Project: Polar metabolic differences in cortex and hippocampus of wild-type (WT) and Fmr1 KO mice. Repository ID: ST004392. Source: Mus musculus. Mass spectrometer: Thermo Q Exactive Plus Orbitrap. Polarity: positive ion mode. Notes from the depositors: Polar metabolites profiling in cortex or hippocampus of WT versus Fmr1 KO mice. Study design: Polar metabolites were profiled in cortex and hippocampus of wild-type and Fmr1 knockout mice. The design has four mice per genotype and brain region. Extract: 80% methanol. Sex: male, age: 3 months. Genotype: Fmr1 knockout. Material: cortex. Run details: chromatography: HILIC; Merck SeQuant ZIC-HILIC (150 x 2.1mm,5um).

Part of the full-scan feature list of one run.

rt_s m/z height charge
369 752.395 1.1e5 -
369 477.162 7.5e4 -
369 142.123 7.2e4 -
371 162.022 5.7e5 -
371 148.060 2.3e5 -
371 246.164 1.6e5 -
371 106.050 1.6e5 -
371 176.038 1.5e5 -
371 94.066 1.3e5 -
371 119.016 1.3e5 -
371 714.420 1.2e5 -
371 802.404 1.1e5 3
371 116.017 1.0e5 -
371 112.046 1.0e5 -
371 227.064 8.9e4 -
371 223.069 8.8e4 -
371 246.079 8.4e4 -
371 112.095 7.4e4 -
371 118.123 5.1e4 -
372 201.030 2.1e5 -
372 76.022 1.6e5 -
372 802.822 1.4e5 -
372 199.063 1.2e5 -
372 181.044 9.0e4 -
372 267.155 7.4e4 -
372 89.071 6.9e4 -
372 72.045 5.4e4 -
374 115.123 4.9e5 -
374 150.077 4.1e5 -
374 185.165 2.3e5 -
374 205.082 1.1e5 -
374 875.439 9.5e4 -
374 110.060 7.0e4 -
374 316.284 6.3e4 -
375 205.118 2.1e5 -
375 284.197 1.8e5 -
375 357.152 1.7e5 -
375 112.054 1.3e5 -
375 509.160 1.3e5 -
375 714.375 1.2e5 -
375 625.204 1.2e5 -
375 710.874 1.1e5 -
375 132.089 8.8e4 -
376 134.081 4.6e5 -
376 740.912 2.4e5 -
376 802.488 1.7e5 -
376 752.336 1.3e5 -
376 752.157 8.8e4 -
378 652.431 2.8e5 -
378 778.344 1.7e5 -
378 802.571 1.6e5 -
378 741.144 1.6e5 -
378 232.094 1.2e5 -
378 212.105 1.0e5 -
378 161.096 6.7e4 -
378 162.112 6.4e4 -
378 76.076 5.2e4 -
379 95.024 1.8e5 -
379 158.064 1.6e5 -
379 778.407 1.4e5 -
379 428.275 1.0e5 -
379 714.328 9.4e4 -
379 295.129 9.1e4 -
379 265.014 7.5e4 -
379 300.278 6.5e4 -
381 188.128 4.3e5 1
381 455.180 2.1e5 -
381 830.099 1.5e5 -
381 688.134 1.3e5 -
381 652.562 8.2e4 -
381 164.128 5.3e4 -
382 194.118 5.4e5 -
382 209.019 5.4e5 -
382 190.107 3.0e5 -
382 187.108 2.7e5 -
382 802.655 1.8e5 -
382 625.288 1.8e5 -
382 682.041 1.6e5 -
382 830.032 1.5e5 -
382 261.144 1.4e5 -
382 822.434 1.3e5 -
382 802.904 9.8e4 -
382 352.123 9.3e4 -
382 286.996 8.8e4 -
382 120.102 6.5e4 -
382 83.086 5.9e4 -
382 172.112 5.8e4 -
382 117.103 5.6e4 -
384 160.060 3.5e5 -
384 170.970 2.7e5 -
384 740.758 1.3e5 -
384 286.958 7.5e4 -
384 120.090 7.1e4 -
384 428.261 5.5e4 -
385 111.056 3.5e5 -
385 222.097 2.7e5 -
385 74.024 2.0e5 -
385 253.082 1.3e5 -
385 196.097 1.3e5 -
385 191.103 1.0e5 -
